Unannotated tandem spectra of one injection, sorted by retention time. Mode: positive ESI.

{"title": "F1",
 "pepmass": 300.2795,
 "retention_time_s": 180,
 "mz_values": [119.084, 140.141, 169.119, 209.147, 210.151, 219.100, 223.094, 235.164, 244.077, 257.246, 263.732, 266.145, 280.125, 281.133, 298.133, 298.164, 298.236, 300.278],
 "intensity_values": [3.0, 3.5, 2.6, 4.4, 2.9, 4.5, 5.7, 3.0, 3.1, 2.6, 4.4, 3.5, 3.1, 4.4, 2.8, 3.0, 3.4, 100.0]}

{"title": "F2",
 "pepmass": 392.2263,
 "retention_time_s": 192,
 "mz_values": [109.072, 133.064, 137.100, 155.004, 183.137, 191.061, 206.105, 207.106, 210.119, 223.130, 231.138, 265.183, 318.175, 374.215, 390.199, 390.225, 390.257, 392.225],
 "intensity_values": [13.8, 10.4, 10.1, 9.9, 14.9, 11.9, 10.3, 11.0, 10.6, 11.3, 10.6, 12.7, 11.9, 21.2, 15.4, 11.5, 10.6, 100.0]}

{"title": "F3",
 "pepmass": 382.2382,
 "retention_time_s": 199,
 "mz_values": [105.069, 119.083, 131.089, 157.096, 175.041, 177.090, 201.125, 219.135, 221.118, 229.121, 231.120, 246.081, 261.150, 283.075, 350.207, 365.202, 366.199, 382.237],
 "intensity_values": [10.8, 10.7, 15.9, 12.2, 9.5, 10.5, 13.7, 10.1, 11.9, 11.3, 14.5, 10.1, 10.4, 13.3, 11.9, 11.1, 9.9, 100.0]}

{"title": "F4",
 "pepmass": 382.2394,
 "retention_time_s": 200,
 "mz_values": [105.070, 123.082, 133.100, 148.077, 157.103, 161.058, 173.131, 177.092, 189.128, 201.121, 202.130, 221.107, 223.136, 266.156, 290.184, 305.178, 365.199, 382.238],
 "intensity_values": [12.3, 5.5, 9.9, 5.4, 4.7, 4.6, 3.9, 4.9, 4.6, 4.4, 5.7, 5.3, 4.0, 7.8, 4.1, 4.3, 7.0, 100.0]}

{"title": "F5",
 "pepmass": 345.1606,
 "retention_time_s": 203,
 "mz_values": [132.056, 145.102, 153.071, 155.070, 157.984, 160.053, 161.061, 173.080, 201.089, 238.144, 244.109, 248.160, 269.107, 274.184, 301.141, 330.209, 331.215, 343.183],
 "intensity_values": [33.3, 42.5, 31.1, 76.6, 27.5, 25.6, 47.6, 29.3, 40.3, 26.4, 32.6, 38.8, 28.9, 30.4, 24.9, 44.7, 100.0, 53.1]}

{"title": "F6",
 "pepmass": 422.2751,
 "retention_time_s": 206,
 "mz_values": [109.068, 111.026, 121.100, 153.073, 342.203, 343.208, 345.169, 358.220, 359.223, 360.228, 376.230, 377.233, 378.230, 404.262, 405.265, 419.240, 420.188, 422.272],
 "intensity_values": [10.4, 11.1, 8.0, 7.5, 10.5, 8.2, 7.9, 90.9, 14.5, 8.4, 100.0, 42.8, 8.9, 83.9, 26.1, 10.2, 8.5, 91.0]}

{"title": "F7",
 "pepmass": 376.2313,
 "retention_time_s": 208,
 "mz_values": [97.009, 105.067, 135.051, 151.077, 161.094, 173.057, 210.130, 270.119, 301.138, 301.170, 326.186, 337.163, 358.219, 359.220, 360.220, 361.226, 374.205, 376.227],
 "intensity_values": [5.2, 5.6, 7.6, 4.5, 4.8, 4.6, 4.8, 5.0, 11.7, 5.6, 4.7, 6.4, 100.0, 31.4, 6.2, 5.9, 6.5, 35.2]}

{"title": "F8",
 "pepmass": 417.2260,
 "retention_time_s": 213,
 "mz_values": [123.048, 133.105, 163.116, 170.137, 181.128, 221.114, 222.119, 239.130, 244.137, 289.114, 320.708, 330.173, 340.229, 342.202, 399.213, 407.109, 414.184, 415.210],
 "intensity_values": [9.1, 7.5, 7.4, 7.2, 11.3, 100.0, 11.2, 13.4, 7.7, 7.7, 8.1, 14.3, 10.1, 14.6, 10.0, 7.7, 7.7, 38.0]}

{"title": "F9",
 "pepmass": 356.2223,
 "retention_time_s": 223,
 "mz_values": [189.140, 203.120, 223.142, 251.126, 256.142, 266.172, 279.189, 284.154, 298.175, 315.152, 316.157, 324.189, 327.170, 338.205, 339.211, 354.164, 354.198, 356.218],
 "intensity_values": [6.1, 5.1, 5.1, 7.4, 5.1, 5.5, 5.7, 5.4, 6.3, 18.1, 6.0, 6.5, 6.6, 8.0, 11.7, 6.1, 5.2, 100.0]}

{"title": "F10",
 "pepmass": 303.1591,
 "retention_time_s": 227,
 "mz_values": [159.118, 163.075, 218.151, 224.121, 227.104, 231.141, 258.114, 259.173, 269.120, 271.130, 272.132, 275.174, 287.166, 288.194, 301.142, 301.176, 301.217, 303.157],
 "intensity_values": [1.3, 1.5, 1.8, 1.7, 2.2, 1.5, 1.7, 1.4, 1.7, 26.1, 4.7, 1.3, 1.6, 1.4, 6.0, 4.0, 3.2, 100.0]}

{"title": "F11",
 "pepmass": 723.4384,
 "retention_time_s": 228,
 "mz_values": [286.180, 290.149, 292.157, 293.110, 330.184, 331.186, 345.170, 353.162, 356.214, 358.178, 370.822, 373.203, 374.199, 388.197, 389.191, 390.204, 391.208, 392.211],
 "intensity_values": [16.4, 19.1, 11.8, 13.9, 27.7, 11.0, 12.5, 10.3, 16.7, 9.5, 10.5, 28.1, 25.2, 13.9, 12.3, 100.0, 29.1, 23.0]}

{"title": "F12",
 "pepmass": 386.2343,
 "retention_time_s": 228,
 "mz_values": [117.066, 121.071, 122.066, 129.071, 135.053, 149.109, 159.082, 189.099, 199.071, 205.127, 232.168, 260.163, 303.160, 308.199, 369.226, 373.201, 384.224, 386.233],
 "intensity_values": [17.6, 14.9, 13.7, 17.0, 13.5, 12.7, 11.4, 11.4, 11.4, 11.4, 11.6, 24.7, 13.3, 16.8, 19.7, 20.3, 17.6, 100.0]}

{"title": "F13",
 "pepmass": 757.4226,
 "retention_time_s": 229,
 "mz_values": [121.099, 173.112, 251.124, 276.145, 291.162, 330.185, 360.207, 364.206, 373.203, 374.204, 389.199, 390.207, 391.205, 392.208, 421.190, 425.166, 452.286, 465.155],
 "intensity_values": [9.4, 9.5, 11.3, 9.4, 10.3, 13.4, 9.4, 9.4, 17.7, 18.1, 13.9, 100.0, 51.9, 30.3, 9.7, 11.5, 9.7, 10.1]}

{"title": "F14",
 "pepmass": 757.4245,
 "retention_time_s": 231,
 "mz_values": [154.076, 184.129, 189.099, 269.138, 277.162, 330.183, 336.269, 358.181, 373.199, 374.212, 375.181, 389.194, 390.203, 391.206, 392.161, 392.219, 393.226, 407.067],
 "intensity_values": [8.0, 7.8, 8.0, 10.9, 13.6, 10.1, 7.3, 17.1, 36.7, 13.0, 9.2, 7.6, 100.0, 21.0, 9.0, 12.5, 7.8, 9.2]}

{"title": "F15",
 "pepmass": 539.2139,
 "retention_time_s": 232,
 "mz_values": [211.119, 231.132, 239.183, 262.178, 267.143, 302.148, 327.134, 356.216, 367.130, 431.189, 442.177, 461.223, 498.487, 507.492, 509.997, 529.690, 536.314, 539.208],
 "intensity_values": [9.7, 9.3, 9.7, 10.5, 9.3, 9.5, 10.5, 10.3, 9.9, 9.5, 10.3, 9.7, 9.3, 9.3, 9.1, 9.9, 16.0, 100.0]}

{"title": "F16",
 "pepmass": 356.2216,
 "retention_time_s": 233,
 "mz_values": [129.067, 187.109, 233.164, 261.182, 262.187, 268.164, 271.178, 277.224, 279.093, 279.191, 280.201, 315.153, 317.209, 339.213, 341.180, 354.196, 354.257, 356.220],
 "intensity_values": [8.2, 5.2, 4.9, 15.5, 6.4, 9.5, 5.7, 5.2, 5.3, 10.0, 11.0, 7.4, 4.9, 14.8, 5.3, 7.9, 5.8, 100.0]}

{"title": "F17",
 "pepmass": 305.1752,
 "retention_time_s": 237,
 "mz_values": [95.048, 109.099, 110.064, 111.043, 133.101, 135.081, 159.086, 199.145, 218.175, 233.154, 245.158, 285.071, 285.202, 287.155, 289.177, 303.156, 303.193, 303.229],
 "intensity_values": [24.7, 12.5, 15.0, 16.6, 14.7, 17.1, 16.8, 17.1, 13.1, 25.3, 16.4, 17.8, 12.7, 17.3, 39.9, 100.0, 22.8, 27.0]}

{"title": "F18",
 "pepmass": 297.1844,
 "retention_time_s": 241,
 "mz_values": [119.084, 155.980, 157.100, 160.083, 169.103, 174.135, 181.095, 187.109, 212.091, 219.117, 219.178, 235.144, 255.044, 255.120, 257.104, 279.210, 284.063, 295.166],
 "intensity_values": [6.1, 6.1, 5.3, 4.5, 5.5, 5.6, 5.4, 5.4, 7.0, 5.1, 5.5, 5.7, 4.5, 5.9, 5.3, 6.6, 6.8, 100.0]}

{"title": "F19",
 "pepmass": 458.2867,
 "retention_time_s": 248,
 "mz_values": [111.041, 137.068, 154.012, 201.133, 207.098, 295.164, 308.170, 315.190, 331.690, 342.184, 359.212, 371.179, 376.226, 455.260, 455.308, 456.291, 456.326, 458.285],
 "intensity_values": [6.9, 5.8, 5.0, 5.2, 6.0, 7.3, 6.2, 8.2, 5.0, 5.1, 6.0, 7.0, 5.6, 5.0, 5.4, 11.6, 8.2, 100.0]}

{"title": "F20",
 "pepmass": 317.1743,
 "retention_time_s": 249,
 "mz_values": [119.082, 155.109, 177.052, 183.080, 187.105, 205.118, 215.061, 218.059, 221.084, 232.150, 241.183, 246.194, 259.164, 271.131, 301.224, 315.158, 315.193, 317.173],
 "intensity_values": [8.9, 8.1, 7.2, 5.9, 5.9, 7.3, 6.6, 8.5, 6.1, 6.6, 6.8, 6.5, 8.0, 13.6, 6.8, 30.4, 23.1, 100.0]}

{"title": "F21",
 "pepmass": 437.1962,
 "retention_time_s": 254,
 "mz_values": [99.044, 117.039, 117.069, 159.115, 173.126, 210.142, 230.081, 347.146, 351.948, 358.232, 363.246, 380.191, 387.122, 399.223, 422.243, 435.229, 435.263, 437.194],
 "intensity_values": [8.8, 8.1, 8.8, 13.2, 9.3, 8.3, 8.1, 11.4, 9.4, 11.2, 8.3, 8.4, 8.3, 10.9, 8.3, 26.3, 32.1, 100.0]}

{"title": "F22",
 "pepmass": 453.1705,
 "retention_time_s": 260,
 "mz_values": [139.058, 173.131, 175.111, 182.098, 250.153, 252.099, 269.183, 293.175, 305.102, 369.084, 374.200, 376.177, 415.120, 417.228, 430.916, 436.337, 450.287, 453.165],
 "intensity_values": [7.9, 7.9, 8.1, 7.9, 7.9, 8.2, 12.9, 8.9, 8.7, 8.2, 21.5, 11.5, 8.2, 10.0, 10.3, 9.2, 10.8, 100.0]}

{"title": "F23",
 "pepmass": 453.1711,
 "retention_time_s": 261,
 "mz_values": [180.100, 219.123, 243.112, 246.028, 251.055, 266.076, 285.155, 299.166, 315.162, 321.200, 353.073, 367.244, 373.194, 417.252, 450.146, 451.125, 451.217, 453.166],
 "intensity_values": [8.1, 8.0, 8.9, 8.5, 8.6, 8.9, 10.5, 8.9, 8.0, 10.7, 8.5, 9.7, 9.3, 8.9, 16.4, 10.0, 10.5, 100.0]}

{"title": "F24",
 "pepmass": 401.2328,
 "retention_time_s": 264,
 "mz_values": [159.083, 175.111, 177.004, 190.061, 218.099, 324.250, 326.173, 363.261, 366.211, 371.156, 382.214, 383.214, 398.199, 398.267, 399.161, 399.213, 399.313, 401.228],
 "intensity_values": [10.6, 9.3, 7.7, 7.1, 6.8, 6.1, 7.1, 6.1, 6.2, 8.2, 6.3, 7.7, 12.4, 6.2, 7.2, 35.3, 7.6, 100.0]}

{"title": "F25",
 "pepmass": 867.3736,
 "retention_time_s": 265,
 "mz_values": [103.996, 212.112, 242.086, 297.187, 399.234, 437.192, 438.203, 440.216, 449.274, 451.153, 453.167, 454.173, 455.170, 456.170, 457.170, 470.144, 532.167, 715.050],
 "intensity_values": [4.6, 4.2, 3.5, 5.2, 3.5, 52.3, 12.7, 4.7, 3.5, 3.7, 100.0, 38.6, 13.9, 5.1, 3.7, 3.5, 3.7, 3.4]}

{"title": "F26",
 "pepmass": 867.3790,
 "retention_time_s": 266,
 "mz_values": [127.110, 161.094, 205.086, 247.134, 325.193, 400.228, 437.192, 438.194, 452.291, 453.167, 453.258, 454.173, 455.166, 456.163, 464.847, 537.981, 664.419, 830.098],
 "intensity_values": [2.7, 2.9, 2.9, 2.8, 4.0, 2.9, 34.1, 11.2, 3.3, 100.0, 4.7, 26.7, 10.8, 6.0, 2.9, 2.8, 3.1, 3.1]}

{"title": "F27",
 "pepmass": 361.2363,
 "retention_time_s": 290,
 "mz_values": [121.067, 135.115, 143.086, 164.114, 185.056, 217.136, 245.130, 261.116, 266.121, 271.164, 273.148, 281.026, 298.189, 317.112, 327.212, 341.210, 359.227, 361.236],
 "intensity_values": [9.2, 8.7, 10.8, 10.2, 8.4, 9.1, 8.4, 9.1, 11.3, 11.2, 9.2, 8.9, 10.7, 8.7, 31.2, 12.3, 30.2, 100.0]}

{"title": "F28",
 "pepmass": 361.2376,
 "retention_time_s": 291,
 "mz_values": [101.006, 111.056, 131.083, 157.078, 165.067, 195.097, 245.151, 265.148, 283.125, 293.203, 297.183, 315.197, 317.243, 328.226, 344.070, 346.210, 359.226, 361.235],
 "intensity_values": [11.6, 11.2, 13.6, 9.6, 9.4, 9.9, 9.7, 9.7, 9.2, 9.1, 9.7, 10.6, 11.4, 9.2, 8.9, 9.6, 44.8, 100.0]}

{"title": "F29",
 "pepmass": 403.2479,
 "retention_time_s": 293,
 "mz_values": [105.074, 121.099, 129.072, 165.090, 182.117, 182.991, 238.113, 248.038, 249.040, 261.186, 263.094, 281.192, 315.165, 400.242, 401.228, 401.275, 401.747, 403.242],
 "intensity_values": [9.2, 7.9, 8.1, 7.9, 8.4, 9.8, 10.3, 11.4, 10.3, 9.7, 8.2, 8.7, 8.5, 12.9, 38.5, 9.3, 8.5, 100.0]}

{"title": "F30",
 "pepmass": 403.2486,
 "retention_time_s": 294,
 "mz_values": [105.069, 153.058, 156.963, 167.083, 189.140, 191.072, 248.044, 256.221, 287.178, 311.139, 311.201, 326.202, 356.180, 366.275, 381.021, 385.201, 401.229, 403.244],
 "intensity_values": [7.5, 8.3, 8.5, 7.5, 7.9, 9.0, 9.1, 8.0, 7.7, 12.7, 7.5, 10.4, 7.7, 8.5, 8.0, 9.1, 68.8, 100.0]}

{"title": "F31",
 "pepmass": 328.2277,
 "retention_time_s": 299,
 "mz_values": [95.044, 105.069, 117.068, 123.123, 149.061, 155.083, 172.127, 185.132, 237.220, 240.243, 241.123, 261.177, 269.214, 281.191, 285.277, 294.277, 326.206, 328.224],
 "intensity_values": [5.8, 7.1, 6.5, 6.8, 6.7, 10.2, 6.0, 9.6, 6.1, 7.3, 5.8, 5.5, 6.5, 9.9, 9.0, 11.8, 13.2, 100.0]}

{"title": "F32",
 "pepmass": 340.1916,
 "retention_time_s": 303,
 "mz_values": [95.088, 135.115, 199.091, 200.134, 211.113, 217.144, 221.133, 251.092, 256.148, 275.279, 286.133, 300.204, 303.230, 304.199, 306.181, 319.102, 338.196, 340.187],
 "intensity_values": [10.4, 10.4, 8.8, 7.9, 8.4, 9.9, 8.4, 13.4, 8.3, 7.9, 8.9, 8.4, 21.5, 8.3, 7.9, 8.4, 14.2, 100.0]}

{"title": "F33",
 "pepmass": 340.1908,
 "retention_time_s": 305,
 "mz_values": [95.085, 107.088, 143.086, 157.107, 159.110, 165.128, 169.108, 171.078, 176.150, 191.110, 192.138, 209.093, 253.165, 302.186, 306.299, 313.179, 330.132, 340.188],
 "intensity_values": [7.0, 6.8, 9.4, 7.4, 7.2, 6.8, 7.0, 7.9, 8.3, 7.6, 7.9, 7.6, 8.7, 7.0, 7.8, 7.2, 7.9, 100.0]}

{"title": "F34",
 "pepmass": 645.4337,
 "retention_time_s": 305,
 "mz_values": [125.912, 160.045, 197.085, 205.075, 291.212, 297.179, 328.221, 329.228, 339.189, 340.188, 341.192, 343.202, 361.233, 418.171, 472.040, 633.262, 642.915, 645.441],
 "intensity_values": [5.3, 5.4, 5.3, 6.0, 5.8, 6.0, 16.4, 7.2, 9.9, 100.0, 23.9, 5.4, 6.7, 6.4, 5.4, 5.5, 5.8, 7.0]}

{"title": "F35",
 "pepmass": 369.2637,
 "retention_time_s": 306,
 "mz_values": [107.082, 113.023, 188.147, 211.130, 253.169, 254.182, 283.191, 289.180, 295.188, 322.182, 328.224, 329.231, 330.222, 335.200, 335.226, 351.253, 367.141, 369.260],
 "intensity_values": [3.7, 4.8, 4.1, 6.0, 5.2, 10.0, 4.7, 4.6, 25.6, 3.8, 42.8, 11.6, 4.6, 4.2, 3.8, 19.6, 3.8, 100.0]}

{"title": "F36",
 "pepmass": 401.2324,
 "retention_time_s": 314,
 "mz_values": [109.080, 123.063, 192.152, 193.160, 208.012, 215.113, 235.092, 238.132, 243.133, 315.684, 323.198, 358.071, 359.206, 362.181, 367.259, 399.212, 399.316, 401.227],
 "intensity_values": [5.6, 5.4, 5.2, 6.3, 5.4, 6.2, 5.3, 7.3, 5.4, 5.4, 7.0, 5.7, 5.6, 5.3, 5.8, 34.2, 8.3, 100.0]}

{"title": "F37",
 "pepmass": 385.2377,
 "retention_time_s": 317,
 "mz_values": [131.101, 141.079, 219.099, 228.122, 241.120, 268.161, 300.165, 307.191, 308.100, 311.131, 336.159, 343.088, 345.159, 347.205, 367.224, 368.226, 383.219, 385.236],
 "intensity_values": [0.7, 0.7, 1.3, 0.8, 0.7, 0.7, 0.7, 1.5, 0.7, 1.3, 0.8, 0.7, 0.7, 0.9, 2.4, 1.1, 3.7, 100.0]}

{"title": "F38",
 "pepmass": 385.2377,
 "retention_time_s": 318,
 "mz_values": [107.086, 149.092, 154.071, 187.150, 219.101, 237.211, 303.159, 307.188, 309.169, 315.194, 352.665, 367.223, 369.130, 369.243, 370.259, 383.118, 383.215, 385.234],
 "intensity_values": [1.7, 1.6, 1.7, 1.7, 1.6, 1.6, 1.7, 1.7, 1.7, 2.6, 1.6, 2.9, 1.7, 1.8, 1.6, 1.7, 7.0, 100.0]}

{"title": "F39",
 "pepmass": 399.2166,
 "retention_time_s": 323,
 "mz_values": [151.114, 152.065, 155.108, 161.097, 167.044, 170.073, 173.134, 205.078, 208.102, 217.083, 220.067, 221.193, 238.897, 260.168, 291.240, 317.133, 353.017, 399.215],
 "intensity_values": [6.6, 7.1, 6.9, 7.4, 8.1, 7.1, 6.8, 6.8, 7.1, 7.4, 8.6, 8.6, 6.8, 8.0, 8.3, 6.9, 7.3, 100.0]}

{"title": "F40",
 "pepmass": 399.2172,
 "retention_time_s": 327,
 "mz_values": [135.083, 146.101, 151.114, 159.127, 164.086, 172.134, 175.148, 209.151, 231.144, 301.216, 313.142, 319.186, 343.253, 359.240, 379.305, 383.249, 396.274, 399.213],
 "intensity_values": [6.2, 5.3, 5.7, 5.6, 5.2, 5.4, 5.3, 5.2, 5.7, 8.5, 6.7, 8.2, 5.6, 5.4, 6.8, 7.1, 8.4, 100.0]}

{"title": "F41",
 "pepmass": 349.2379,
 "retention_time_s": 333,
 "mz_values": [105.075, 120.946, 129.065, 145.102, 146.109, 195.108, 221.074, 235.119, 251.158, 253.001, 266.134, 327.704, 329.250, 347.128, 347.169, 347.180, 347.217, 349.236],
 "intensity_values": [1.9, 1.9, 2.5, 1.9, 1.8, 2.2, 3.3, 1.9, 2.8, 2.0, 2.2, 1.9, 1.9, 2.1, 2.0, 2.3, 6.6, 100.0]}

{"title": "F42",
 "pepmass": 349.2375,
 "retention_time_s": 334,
 "mz_values": [117.069, 132.088, 171.119, 177.095, 187.112, 208.139, 215.143, 236.176, 247.101, 259.901, 267.115, 293.192, 316.238, 331.245, 332.232, 347.218, 347.228, 349.235],
 "intensity_values": [1.3, 1.0, 1.0, 1.1, 1.0, 1.2, 1.1, 1.0, 1.8, 1.1, 1.3, 1.1, 1.1, 1.2, 1.0, 1.8, 2.1, 100.0]}

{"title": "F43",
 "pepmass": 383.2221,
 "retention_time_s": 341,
 "mz_values": [105.072, 121.071, 173.133, 187.136, 214.146, 217.130, 242.123, 244.140, 247.160, 279.017, 283.098, 286.037, 301.145, 309.202, 341.231, 345.148, 366.325, 383.221],
 "intensity_values": [8.7, 9.1, 8.2, 7.7, 9.1, 8.9, 7.5, 9.6, 8.0, 8.5, 9.4, 7.7, 8.4, 13.3, 7.9, 7.3, 8.5, 100.0]}

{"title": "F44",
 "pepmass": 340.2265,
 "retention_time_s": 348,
 "mz_values": [157.088, 159.077, 160.110, 173.136, 176.116, 193.127, 207.141, 232.162, 246.184, 261.158, 274.190, 277.056, 300.148, 324.229, 329.215, 337.262, 338.235, 340.223],
 "intensity_values": [9.5, 8.9, 9.7, 19.0, 10.5, 10.9, 12.3, 9.3, 7.9, 9.1, 9.3, 9.5, 8.3, 14.1, 10.7, 8.1, 9.5, 100.0]}

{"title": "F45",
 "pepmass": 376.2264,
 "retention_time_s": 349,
 "mz_values": [115.055, 151.060, 167.083, 217.122, 221.059, 270.090, 277.195, 286.153, 306.094, 309.137, 313.166, 320.656, 331.266, 332.262, 345.170, 357.289, 374.212, 376.222],
 "intensity_values": [10.7, 10.3, 16.2, 8.8, 11.1, 10.3, 10.3, 9.0, 10.3, 10.5, 16.8, 10.1, 8.8, 9.0, 9.5, 10.7, 20.6, 100.0]}

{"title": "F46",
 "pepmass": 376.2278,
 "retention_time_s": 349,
 "mz_values": [109.060, 115.057, 137.056, 159.130, 165.095, 174.869, 183.121, 203.179, 236.247, 239.174, 267.116, 297.180, 357.244, 358.214, 359.219, 373.203, 374.210, 376.225],
 "intensity_values": [2.2, 2.6, 2.7, 2.4, 3.3, 2.6, 2.5, 2.1, 2.2, 2.2, 2.4, 5.5, 2.3, 2.6, 2.3, 2.2, 11.6, 100.0]}

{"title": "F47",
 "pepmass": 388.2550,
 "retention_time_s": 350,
 "mz_values": [135.114, 147.116, 177.095, 209.163, 213.046, 219.108, 229.122, 247.172, 265.100, 309.201, 310.217, 321.254, 348.243, 367.282, 371.221, 385.237, 386.238, 388.252],
 "intensity_values": [19.5, 16.3, 17.0, 16.0, 15.6, 21.2, 16.7, 16.0, 19.1, 61.5, 26.0, 16.7, 17.7, 15.3, 28.5, 33.3, 54.2, 100.0]}

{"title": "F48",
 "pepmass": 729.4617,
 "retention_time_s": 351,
 "mz_values": [181.106, 278.127, 303.159, 350.263, 357.207, 358.216, 372.198, 373.199, 374.211, 375.216, 376.225, 377.229, 378.232, 379.234, 384.226, 407.277, 442.299, 729.460],
 "intensity_values": [2.5, 2.7, 2.5, 2.8, 3.7, 4.6, 4.0, 3.2, 9.2, 10.0, 100.0, 26.3, 8.3, 2.8, 3.2, 3.7, 2.5, 3.7]}

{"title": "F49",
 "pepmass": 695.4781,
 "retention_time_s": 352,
 "mz_values": [173.136, 189.096, 197.091, 299.191, 341.209, 342.241, 349.229, 359.221, 371.164, 374.209, 376.226, 377.228, 378.230, 383.271, 429.271, 432.298, 482.310, 549.184],
 "intensity_values": [4.9, 5.7, 4.8, 4.8, 5.8, 9.0, 6.5, 10.1, 5.4, 13.1, 100.0, 50.7, 11.7, 5.0, 7.1, 4.8, 6.1, 5.7]}

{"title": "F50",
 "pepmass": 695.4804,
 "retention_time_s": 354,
 "mz_values": [219.078, 245.114, 337.226, 339.191, 341.212, 342.239, 358.217, 359.220, 363.211, 374.208, 375.214, 376.225, 377.229, 378.234, 427.226, 565.397, 695.474],
 "intensity_values": [2.1, 3.5, 2.6, 2.2, 2.5, 9.9, 4.3, 5.1, 2.3, 10.7, 4.9, 100.0, 29.3, 3.3, 2.1, 2.6, 2.8]}

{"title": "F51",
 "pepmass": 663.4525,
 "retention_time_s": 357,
 "mz_values": [95.083, 192.119, 216.778, 245.117, 268.865, 341.211, 342.238, 343.242, 358.215, 364.214, 371.164, 375.251, 376.225, 377.227, 377.299, 379.180, 447.176, 661.333],
 "intensity_values": [4.7, 5.3, 5.2, 5.6, 4.7, 5.4, 15.6, 14.2, 5.6, 5.0, 5.2, 6.7, 100.0, 22.3, 5.4, 7.6, 4.6, 4.8]}

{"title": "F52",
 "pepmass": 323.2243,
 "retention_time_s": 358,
 "mz_values": [111.044, 131.074, 137.060, 138.066, 161.089, 163.048, 175.116, 231.175, 243.135, 249.185, 250.183, 277.180, 278.182, 279.186, 294.281, 303.240, 320.258, 321.260],
 "intensity_values": [3.1, 2.8, 23.8, 4.9, 3.4, 3.1, 4.6, 7.7, 3.1, 15.4, 3.5, 100.0, 16.7, 6.3, 5.0, 3.9, 5.1, 22.4]}

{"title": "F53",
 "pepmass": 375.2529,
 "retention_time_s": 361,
 "mz_values": [97.063, 143.081, 165.133, 175.108, 181.090, 189.044, 228.077, 244.196, 257.200, 263.181, 301.135, 304.098, 319.224, 325.218, 342.181, 367.675, 373.235, 375.249],
 "intensity_values": [7.3, 7.6, 7.6, 7.3, 8.7, 7.3, 10.6, 8.2, 9.9, 7.5, 8.5, 8.5, 7.6, 7.8, 9.4, 10.4, 13.0, 100.0]}

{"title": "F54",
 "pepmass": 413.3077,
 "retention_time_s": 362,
 "mz_values": [107.087, 109.103, 135.117, 173.130, 175.150, 191.105, 227.140, 285.185, 287.198, 297.217, 309.168, 313.179, 355.257, 361.289, 395.293, 397.313, 411.260, 413.304],
 "intensity_values": [6.7, 6.5, 10.4, 6.3, 6.9, 5.6, 6.7, 6.6, 8.3, 6.9, 5.3, 7.2, 6.8, 5.9, 7.8, 8.8, 9.0, 100.0]}

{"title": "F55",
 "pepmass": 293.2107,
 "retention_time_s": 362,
 "mz_values": [119.084, 121.099, 137.065, 142.076, 147.121, 149.134, 160.139, 169.106, 170.787, 177.999, 207.129, 225.090, 246.934, 248.115, 250.172, 275.195, 291.191, 293.209],
 "intensity_values": [6.7, 8.0, 7.5, 8.0, 6.7, 6.4, 7.5, 6.3, 6.9, 6.3, 5.8, 8.5, 6.9, 6.6, 5.8, 8.0, 22.4, 100.0]}

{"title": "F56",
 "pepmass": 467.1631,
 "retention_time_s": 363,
 "mz_values": [147.121, 152.065, 171.112, 213.133, 271.138, 297.176, 308.708, 329.840, 367.222, 384.171, 385.232, 386.241, 388.256, 405.744, 447.281, 465.159, 465.241, 467.157],
 "intensity_values": [9.0, 9.7, 9.0, 9.1, 9.0, 11.6, 9.0, 8.3, 10.5, 13.0, 100.0, 12.7, 14.9, 9.8, 8.8, 31.1, 12.3, 52.0]}

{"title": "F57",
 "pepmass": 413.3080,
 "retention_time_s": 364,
 "mz_values": [109.101, 135.118, 149.131, 159.115, 163.148, 211.151, 213.168, 285.181, 287.199, 309.163, 309.256, 323.130, 337.252, 338.255, 395.291, 397.310, 411.258, 413.306],
 "intensity_values": [3.9, 6.1, 3.4, 3.7, 3.4, 4.2, 4.4, 7.2, 5.7, 3.7, 3.8, 3.8, 6.1, 3.5, 4.2, 3.7, 8.0, 100.0]}

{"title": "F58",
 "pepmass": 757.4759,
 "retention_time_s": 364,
 "mz_values": [162.061, 202.096, 225.049, 309.138, 309.200, 349.157, 366.276, 376.242, 383.226, 387.255, 391.205, 401.247, 403.245, 405.262, 413.267, 453.294, 621.315, 757.468],
 "intensity_values": [7.3, 7.1, 6.8, 7.1, 11.0, 8.5, 6.7, 9.1, 6.7, 16.6, 6.8, 9.5, 10.7, 8.0, 7.6, 7.0, 7.0, 100.0]}

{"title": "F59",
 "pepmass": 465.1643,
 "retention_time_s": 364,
 "mz_values": [144.085, 177.092, 208.145, 245.155, 269.133, 280.162, 297.193, 298.227, 301.007, 323.198, 367.218, 379.105, 380.233, 384.233, 385.234, 386.242, 451.775, 465.159],
 "intensity_values": [10.1, 9.3, 11.3, 10.3, 10.9, 10.5, 9.3, 10.9, 12.3, 12.1, 13.8, 9.9, 10.3, 10.9, 100.0, 32.3, 9.9, 44.2]}

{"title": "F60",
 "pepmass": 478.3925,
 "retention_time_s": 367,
 "mz_values": [151.134, 182.156, 183.158, 276.227, 294.243, 372.322, 390.334, 413.271, 424.357, 437.304, 438.301, 442.368, 443.366, 455.307, 460.377, 461.383, 462.374, 478.390],
 "intensity_values": [2.7, 7.0, 2.8, 2.6, 3.4, 2.9, 3.1, 2.7, 4.4, 7.5, 3.7, 7.5, 3.2, 3.7, 31.9, 6.6, 3.4, 100.0]}

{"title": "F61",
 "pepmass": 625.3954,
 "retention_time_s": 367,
 "mz_values": [109.024, 144.097, 194.027, 223.127, 240.172, 251.171, 291.202, 293.206, 293.233, 338.261, 339.848, 354.237, 357.247, 372.188, 468.730, 523.438, 559.323, 625.392],
 "intensity_values": [3.8, 3.8, 3.9, 4.7, 4.6, 3.9, 4.3, 5.3, 3.8, 4.7, 3.8, 3.8, 4.0, 4.0, 4.0, 3.9, 4.0, 100.0]}

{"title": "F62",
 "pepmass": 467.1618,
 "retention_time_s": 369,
 "mz_values": [129.076, 143.086, 151.121, 165.092, 165.133, 167.088, 194.093, 306.195, 315.080, 385.233, 386.240, 387.240, 426.268, 426.392, 427.293, 465.159, 465.273, 467.156],
 "intensity_values": [9.3, 9.5, 11.7, 9.5, 9.3, 9.5, 9.9, 11.5, 9.7, 100.0, 25.8, 21.4, 9.7, 8.9, 8.9, 47.8, 25.1, 52.6]}

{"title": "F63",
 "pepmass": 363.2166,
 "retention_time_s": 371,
 "mz_values": [127.110, 141.129, 144.092, 145.114, 151.075, 155.084, 195.110, 207.133, 235.176, 277.182, 299.194, 301.213, 311.210, 343.224, 345.237, 360.235, 361.234, 363.213],
 "intensity_values": [4.8, 5.0, 4.6, 4.8, 5.9, 5.5, 4.6, 4.7, 4.9, 5.9, 6.3, 7.1, 4.9, 5.6, 11.2, 6.2, 51.5, 100.0]}

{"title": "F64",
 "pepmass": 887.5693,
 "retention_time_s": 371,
 "mz_values": [271.127, 369.264, 376.242, 401.240, 423.251, 424.257, 437.265, 453.299, 455.275, 456.278, 457.283, 471.308, 473.286, 474.293, 478.236, 885.538, 885.599, 887.562],
 "intensity_values": [9.4, 8.6, 9.2, 9.6, 21.0, 10.1, 9.2, 18.5, 100.0, 42.2, 13.5, 11.2, 14.5, 13.4, 7.7, 8.5, 8.1, 17.0]}

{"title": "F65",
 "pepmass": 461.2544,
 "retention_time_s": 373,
 "mz_values": [68.016, 170.106, 228.182, 237.162, 268.168, 269.162, 316.197, 317.065, 336.227, 337.222, 340.942, 366.231, 385.230, 423.208, 439.298, 440.191, 459.262, 461.252],
 "intensity_values": [11.3, 10.6, 12.0, 10.6, 11.3, 11.3, 12.3, 14.5, 28.0, 10.8, 12.8, 11.3, 19.4, 12.8, 14.0, 10.8, 11.3, 100.0]}

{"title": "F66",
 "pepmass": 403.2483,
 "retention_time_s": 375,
 "mz_values": [143.079, 207.198, 209.105, 223.112, 249.156, 281.222, 297.753, 303.228, 315.144, 330.125, 339.169, 356.272, 375.771, 388.255, 401.194, 401.229, 401.299, 403.245],
 "intensity_values": [6.7, 6.9, 7.1, 8.0, 8.1, 11.3, 8.8, 7.6, 6.9, 7.4, 7.1, 9.1, 7.4, 7.6, 7.1, 35.0, 9.8, 100.0]}

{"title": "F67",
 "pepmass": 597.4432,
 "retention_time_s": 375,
 "mz_values": [121.981, 310.214, 311.216, 311.259, 328.225, 329.227, 441.700, 590.747],
 "intensity_values": [2.4, 100.0, 26.4, 2.4, 6.5, 2.2, 2.4, 2.2]}

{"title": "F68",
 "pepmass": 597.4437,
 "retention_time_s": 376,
 "mz_values": [310.214, 311.217, 312.220, 328.222, 329.225, 597.437],
 "intensity_values": [100.0, 18.5, 2.3, 7.1, 2.6, 14.9]}

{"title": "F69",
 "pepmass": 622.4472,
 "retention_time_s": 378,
 "mz_values": [193.046, 205.120, 206.128, 207.129, 223.125, 247.131, 263.113, 270.090, 310.213, 311.215, 317.211, 328.221, 329.230, 333.163, 335.219, 336.221, 337.230, 339.246],
 "intensity_values": [4.3, 3.0, 17.0, 4.6, 3.3, 6.3, 3.1, 3.0, 44.6, 11.1, 5.4, 4.1, 3.7, 4.3, 100.0, 24.0, 8.3, 12.0]}

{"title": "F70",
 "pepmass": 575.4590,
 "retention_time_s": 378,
 "mz_values": [124.123, 126.057, 152.109, 163.129, 175.100, 237.125, 271.161, 288.233, 289.156, 289.237, 292.110, 295.172, 336.236, 345.222, 348.212, 394.182, 463.200, 468.281],
 "intensity_values": [9.5, 10.1, 15.0, 9.3, 10.5, 9.7, 9.1, 100.0, 28.6, 20.9, 9.1, 12.6, 12.2, 11.6, 11.6, 10.5, 12.4, 8.9]}

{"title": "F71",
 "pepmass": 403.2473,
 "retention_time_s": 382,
 "mz_values": [83.946, 99.043, 105.071, 111.046, 128.070, 132.090, 250.144, 265.216, 268.189, 283.269, 314.251, 322.207, 339.188, 348.283, 369.264, 385.272, 387.248, 403.244],
 "intensity_values": [9.4, 8.7, 8.2, 39.6, 47.4, 8.2, 59.5, 9.1, 11.6, 8.7, 9.3, 10.0, 11.3, 9.6, 13.1, 10.7, 16.1, 100.0]}

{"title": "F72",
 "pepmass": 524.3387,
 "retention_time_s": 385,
 "mz_values": [192.077, 210.093, 220.058, 257.127, 337.168, 359.248, 364.219, 374.654, 382.236, 383.240, 384.239, 483.313, 506.325, 507.325, 508.327, 508.448, 522.601, 524.334],
 "intensity_values": [1.0, 0.9, 1.0, 1.0, 1.0, 1.8, 1.0, 1.0, 32.0, 14.9, 1.1, 1.1, 17.2, 7.0, 2.3, 1.0, 1.0, 100.0]}

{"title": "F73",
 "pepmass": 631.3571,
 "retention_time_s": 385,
 "mz_values": [178.092, 205.092, 207.102, 209.085, 219.099, 227.096, 278.151, 317.141, 319.187, 320.193, 335.154, 335.220, 336.165, 336.222, 351.129, 353.166, 354.164, 631.354],
 "intensity_values": [5.8, 6.5, 17.4, 9.0, 8.9, 7.0, 6.0, 18.1, 100.0, 32.3, 30.3, 49.2, 9.2, 12.2, 8.5, 13.8, 6.3, 26.2]}

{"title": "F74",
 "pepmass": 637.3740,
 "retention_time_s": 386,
 "mz_values": [136.133, 149.134, 185.078, 186.065, 226.134, 241.082, 248.253, 280.162, 300.172, 305.150, 319.188, 335.165, 335.220, 339.192, 341.169, 342.172, 343.230, 351.148],
 "intensity_values": [6.8, 6.6, 6.7, 7.2, 6.3, 8.4, 7.1, 7.5, 6.5, 7.6, 22.1, 6.2, 8.5, 10.1, 100.0, 39.0, 8.3, 6.3]}

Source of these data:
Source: Cyanobacteria
Acquired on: maXis
Preparation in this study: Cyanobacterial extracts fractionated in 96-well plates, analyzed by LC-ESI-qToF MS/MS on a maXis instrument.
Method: LC-ESI-qToF MS/MS, maXis
Title: Cyanobacteria
